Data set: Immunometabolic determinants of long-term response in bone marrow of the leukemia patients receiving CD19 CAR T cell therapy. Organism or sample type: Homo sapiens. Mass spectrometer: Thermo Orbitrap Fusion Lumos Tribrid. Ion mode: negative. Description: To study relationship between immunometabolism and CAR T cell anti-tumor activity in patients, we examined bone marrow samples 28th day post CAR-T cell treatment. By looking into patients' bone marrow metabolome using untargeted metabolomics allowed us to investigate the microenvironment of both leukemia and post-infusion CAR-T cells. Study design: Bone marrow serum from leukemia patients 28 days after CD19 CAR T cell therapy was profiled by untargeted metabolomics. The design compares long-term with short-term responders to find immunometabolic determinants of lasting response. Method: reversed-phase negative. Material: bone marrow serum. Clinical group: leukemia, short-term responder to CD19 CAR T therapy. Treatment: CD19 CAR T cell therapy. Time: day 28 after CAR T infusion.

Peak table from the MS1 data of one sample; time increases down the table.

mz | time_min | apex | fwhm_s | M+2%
285.0164 | 11.22 | 4.2e5 | 7 | -
132.9907 | 11.22 | 3.8e5 | 9 | -
625.0504 | 11.22 | 3.6e5 | 13 | -
475.0404 | 11.22 | 3.3e5 | 6 | -
339.0073 | 11.23 | 1.4e6 | 150 | -
170.9875 | 11.23 | 1.0e6 | 33 | -
223.0198 | 11.23 | 6.5e5 | 50 | -
547.0585 | 11.23 | 5.8e5 | 44 | -
397.2055 | 11.23 | 4.9e5 | 13 | -
242.9875 | 11.23 | 4.7e5 | 102 | -
516.9931 | 11.23 | 4.1e5 | 12 | -
593.0250 | 11.23 | 4.1e5 | 5 | -
256.9853 | 11.24 | 5.5e5 | 142 | -
235.0000 | 11.24 | 5.5e5 | 22 | -
387.0260 | 11.25 | 1.3e6 | 173 | -
246.9815 | 11.25 | 4.8e5 | 34 | -
561.4137 | 11.26 | 9.3e5 | 2 | -
565.4473 | 11.26 | 8.0e5 | 4 | -
515.3739 | 11.27 | 5.1e5 | 3 | -
518.9898 | 11.27 | 3.8e5 | 6 | -
307.0005 | 11.28 | 1.2e6 | 103 | -
116.9957 | 11.28 | 4.9e5 | 33 | -
173.0030 | 11.28 | 4.5e5 | 16 | -
581.0059 | 11.29 | 3.7e5 | 7 | -
435.3484 | 11.30 | 7.8e5 | 5 | -
290.9878 | 11.30 | 6.7e5 | 111 | -
271.0007 | 11.30 | 6.3e5 | 77 | -
270.9814 | 11.30 | 4.2e5 | 15 | -
371.0141 | 11.30 | 1.2e6 | 114 | -
467.0339 | 11.30 | 8.5e5 | 116 | -
286.9935 | 11.30 | 8.5e5 | 91 | -
281.0027 | 11.30 | 8.1e5 | 99 | -
459.0276 | 11.30 | 7.9e5 | 52 | -
152.9969 | 11.30 | 7.9e5 | 33 | -
303.0073 | 11.30 | 7.7e5 | 54 | -
515.0517 | 11.30 | 6.8e5 | 55 | -
347.0138 | 11.30 | 6.6e5 | 89 | -
499.0405 | 11.30 | 6.5e5 | 43 | -
377.0226 | 11.30 | 6.5e5 | 123 | -
202.9937 | 11.30 | 6.1e5 | 55 | -
245.0034 | 11.30 | 6.1e5 | 65 | -
228.9902 | 11.30 | 5.8e5 | 111 | -
282.9812 | 11.30 | 5.6e5 | 123 | -
232.9844 | 11.30 | 5.5e5 | 115 | -
210.9996 | 11.30 | 5.4e5 | 18 | -
159.0074 | 11.30 | 5.2e5 | 92 | -
389.0226 | 11.30 | 5.1e5 | 58 | -
524.9995 | 11.30 | 4.9e5 | 45 | -
375.0264 | 11.30 | 4.7e5 | 40 | -
540.9930 | 11.30 | 4.3e5 | 12 | -
495.0461 | 11.30 | 3.8e5 | 9 | -
208.9844 | 11.30 | 3.7e5 | 5 | -
494.9900 | 11.30 | 3.5e5 | 4 | -
128.9967 | 11.31 | 3.8e5 | 14 | -
513.4160 | 11.32 | 1.2e6 | 2 | -
474.3673 | 11.32 | 7.1e5 | 4 | -
191.0136 | 11.33 | 4.3e5 | 106 | -
415.0211 | 11.34 | 1.3e6 | 105 | -
319.0010 | 11.34 | 1.2e6 | 54 | -
403.0207 | 11.34 | 1.1e6 | 113 | -
439.3434 | 11.34 | 1.0e6 | 2 | -
313.0098 | 11.34 | 7.6e5 | 49 | -
429.0368 | 11.34 | 7.1e5 | 59 | -
469.3302 | 11.34 | 5.3e5 | 7 | -
154.9926 | 11.34 | 5.1e5 | 111 | -
523.0404 | 11.34 | 4.8e5 | 50 | -
159.0663 | 11.34 | 4.3e5 | 4 | -
441.0186 | 11.35 | 6.7e5 | 49 | -
127.0012 | 11.35 | 5.8e5 | 128 | -
294.9827 | 11.35 | 4.0e5 | 8 | -
489.3575 | 11.36 | 1.2e6 | 5 | -
561.4140 | 11.36 | 1.1e6 | 5 | -
238.9946 | 11.36 | 5.5e5 | 54 | -
518.3935 | 11.36 | 5.2e5 | 3 | -
541.0508 | 11.36 | 4.2e5 | 37 | -
323.0136 | 11.37 | 1.4e6 | 107 | -
463.0220 | 11.37 | 1.2e6 | 131 | -
334.9949 | 11.37 | 1.1e6 | 136 | -
511.0401 | 11.37 | 9.9e5 | 40 | -
301.0104 | 11.37 | 8.0e5 | 57 | -
481.0302 | 11.37 | 7.9e5 | 71 | -
643.0406 | 11.37 | 7.5e5 | 22 | -
197.0031 | 11.37 | 6.7e5 | 48 | -
443.0337 | 11.37 | 6.6e5 | 41 | -
220.9414 | 11.37 | 5.5e5 | 8 | -
231.0874 | 11.37 | 5.1e5 | 8 | -
233.0042 | 11.37 | 5.1e5 | 30 | -
409.0301 | 11.37 | 5.0e5 | 44 | -
557.0058 | 11.37 | 4.9e5 | 11 | -
465.0549 | 11.37 | 4.9e5 | 49 | -
427.0404 | 11.37 | 4.8e5 | 20 | -
187.0612 | 11.37 | 4.6e5 | 9 | -
319.0193 | 11.37 | 4.4e5 | 36 | -
482.9899 | 11.37 | 4.1e5 | 16 | -
367.0016 | 11.38 | 1.2e6 | 132 | -
451.0393 | 11.38 | 1.1e6 | 74 | -
479.0338 | 11.38 | 1.1e6 | 63 | -
475.0216 | 11.38 | 1.1e6 | 64 | -
467.0145 | 11.38 | 1.1e6 | 141 | -
499.0210 | 11.38 | 1.0e6 | 55 | -
393.0173 | 11.38 | 9.3e5 | 34 | -
565.0491 | 11.38 | 7.6e5 | 51 | -
457.0310 | 11.38 | 6.9e5 | 42 | -
491.0339 | 11.38 | 6.6e5 | 52 | -
310.9946 | 11.38 | 6.0e5 | 57 | -
571.0411 | 11.38 | 5.6e5 | 41 | -
493.0495 | 11.38 | 5.4e5 | 47 | -
613.4454 | 11.38 | 5.3e5 | 6 | -
651.0274 | 11.38 | 5.0e5 | 18 | -
591.0283 | 11.38 | 4.7e5 | 16 | -
563.0340 | 11.38 | 4.6e5 | 68 | -
550.9959 | 11.38 | 4.1e5 | 9 | -
317.0231 | 11.38 | 4.0e5 | 19 | -
407.0337 | 11.38 | 3.8e5 | 4 | -
346.9945 | 11.39 | 1.0e6 | 134 | -
492.9935 | 11.39 | 4.5e5 | 30 | -
419.0329 | 11.40 | 1.2e6 | 62 | -
529.0308 | 11.40 | 1.2e6 | 131 | -
495.0281 | 11.40 | 1.2e6 | 64 | -
435.0081 | 11.40 | 1.1e6 | 131 | -
385.0105 | 11.40 | 1.0e6 | 83 | -
507.0280 | 11.40 | 8.6e5 | 42 | -
344.9977 | 11.40 | 8.5e5 | 132 | -
615.0459 | 11.40 | 7.1e5 | 39 | -
425.0245 | 11.40 | 7.1e5 | 50 | -
555.0290 | 11.40 | 6.5e5 | 43 | -
293.0034 | 11.40 | 5.2e5 | 83 | -
587.0358 | 11.40 | 5.2e5 | 24 | -
617.0258 | 11.40 | 5.1e5 | 33 | -
445.0117 | 11.41 | 1.3e6 | 134 | -
439.3796 | 11.41 | 1.0e6 | 3 | -
370.9948 | 11.41 | 9.9e5 | 136 | -
289.0101 | 11.41 | 6.9e5 | 57 | -
385.0297 | 11.41 | 5.5e5 | 69 | -
533.3841 | 11.41 | 5.5e5 | 8 | -
547.0025 | 11.41 | 4.8e5 | 36 | -
336.9920 | 11.42 | 1.1e6 | 135 | -
349.0109 | 11.42 | 9.2e5 | 68 | -
523.0223 | 11.42 | 8.7e5 | 29 | -
461.0247 | 11.42 | 7.0e5 | 53 | -
423.0274 | 11.42 | 5.3e5 | 28 | -
591.0484 | 11.42 | 5.0e5 | 16 | -
559.0028 | 11.42 | 4.9e5 | 16 | -
621.0387 | 11.42 | 4.7e5 | 13 | -
591.0098 | 11.42 | 4.5e5 | 5 | -
609.4740 | 11.42 | 3.8e5 | 5 | -
501.0361 | 11.43 | 1.2e6 | 130 | -
443.0151 | 11.43 | 1.0e6 | 135 | -
413.0245 | 11.43 | 9.7e5 | 59 | -
527.0347 | 11.43 | 9.1e5 | 58 | -
136.8917 | 11.43 | 7.8e5 | 3 | -
559.0414 | 11.43 | 7.5e5 | 29 | -
463.0399 | 11.43 | 6.6e5 | 57 | -
142.9290 | 11.43 | 6.5e5 | 19 | -
493.0310 | 11.43 | 6.2e5 | 46 | -
363.0268 | 11.43 | 6.0e5 | 40 | -
273.0979 | 11.43 | 5.6e5 | 8 | -
259.0822 | 11.43 | 5.2e5 | 10 | -
102.9320 | 11.43 | 4.7e5 | 9 | -
130.9290 | 11.43 | 4.5e5 | 11 | -
459.0471 | 11.43 | 4.0e5 | 4 | -
134.8653 | 11.43 | 3.9e5 | 5 | -
285.0164 | 11.43 | 3.8e5 | 7 | -
399.0082 | 11.44 | 1.4e6 | 132 | -
133.9236 | 11.44 | 1.2e6 | 13 | -
423.3485 | 11.44 | 1.2e6 | 18 | -
118.9268 | 11.44 | 1.0e6 | 9 | -
400.1479 | 11.44 | 9.1e5 | 2 | -
231.9317 | 11.44 | 8.4e5 | 9 | -
541.0310 | 11.44 | 7.5e5 | 56 | -
128.9285 | 11.44 | 6.6e5 | 13 | -
287.1136 | 11.44 | 5.9e5 | 10 | -
518.3934 | 11.44 | 5.9e5 | 9 | -
567.4629 | 11.44 | 5.6e5 | 3 | -
537.0384 | 11.44 | 5.3e5 | 14 | -
571.0028 | 11.44 | 4.3e5 | 4 | -
455.0341 | 11.44 | 4.1e5 | 23 | -
647.0154 | 11.44 | 3.9e5 | 6 | -
471.3467 | 11.44 | 3.7e5 | 8 | -
543.0467 | 11.45 | 8.8e5 | 43 | -
473.0250 | 11.45 | 7.9e5 | 22 | -
515.3724 | 11.45 | 7.5e5 | 3 | -
113.9262 | 11.45 | 7.3e5 | 14 | -
539.0346 | 11.45 | 6.5e5 | 55 | -
609.0388 | 11.45 | 6.3e5 | 26 | -
509.0439 | 11.45 | 5.9e5 | 39 | -
521.0439 | 11.45 | 5.7e5 | 19 | -
509.3848 | 11.45 | 5.1e5 | 3 | -
525.0374 | 11.45 | 5.0e5 | 29 | -
117.9190 | 11.45 | 4.6e5 | 11 | -
241.0104 | 11.46 | 1.4e6 | 105 | -
291.0073 | 11.46 | 1.3e6 | 132 | -
417.0173 | 11.46 | 1.1e6 | 85 | -
449.0239 | 11.46 | 1.1e6 | 64 | -
317.0041 | 11.46 | 9.9e5 | 65 | -
427.0209 | 11.46 | 9.3e5 | 81 | -
533.0426 | 11.46 | 9.3e5 | 61 | -
483.0455 | 11.46 | 9.2e5 | 54 | -
561.0371 | 11.46 | 9.2e5 | 59 | -
395.0137 | 11.46 | 9.1e5 | 138 | -
